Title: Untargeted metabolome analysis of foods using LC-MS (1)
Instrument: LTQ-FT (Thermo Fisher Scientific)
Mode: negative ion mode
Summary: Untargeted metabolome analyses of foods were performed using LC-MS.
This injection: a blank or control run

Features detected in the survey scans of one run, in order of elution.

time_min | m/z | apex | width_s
96.04 | 477.211 | 9.0e2 | 12
96.04 | 361.278 | 8.3e2 | 32
96.04 | 394.595 | 8.0e2 | 40
96.04 | 629.482 | 7.4e2 | 37
96.04 | 502.208 | 7.2e2 | 20
96.04 | 460.360 | 6.9e2 | 32
96.04 | 463.232 | 5.6e2 | 49
96.04 | 519.966 | 5.4e2 | 35
96.08 | 752.566 | 6.9e2 | 46
96.08 | 565.612 | 6.3e2 | 66
96.08 | 560.179 | 4.7e2 | 32
96.08 | 412.156 | 4.6e2 | 37
96.13 | 344.271 | 1.0e3 | 52
96.13 | 920.704 | 6.5e2 | 29
96.13 | 507.203 | 6.2e2 | 61
96.13 | 609.536 | 5.2e2 | 29
96.13 | 297.153 | 4.8e2 | 61
96.18 | 358.250 | 1.0e3 | 57
96.18 | 287.223 | 9.4e2 | 40
96.18 | 329.252 | 8.4e2 | 51
96.18 | 251.071 | 6.7e2 | 17
96.18 | 163.854 | 6.1e2 | 31
96.18 | 403.216 | 6.0e2 | 97
96.18 | 425.327 | 5.4e2 | 32
96.18 | 517.261 | 5.4e2 | 63
96.23 | 522.120 | 8.0e2 | 28
96.23 | 454.275 | 6.3e2 | 34
96.27 | 709.539 | 7.5e2 | 40
96.27 | 846.412 | 6.3e2 | 23
96.32 | 690.523 | 1.2e3 | 26
96.32 | 225.222 | 1.1e3 | 43
96.32 | 298.247 | 8.0e2 | 69
96.32 | 405.286 | 6.9e2 | 51
96.32 | 409.262 | 6.6e2 | 86
96.32 | 680.504 | 6.5e2 | 26
96.32 | 339.215 | 5.5e2 | 75
96.37 | 424.939 | 8.9e2 | 23
96.37 | 265.148 | 4.6e2 | 46
96.42 | 894.398 | 9.9e2 | 47
96.46 | 817.441 | 2.0e3 | 47
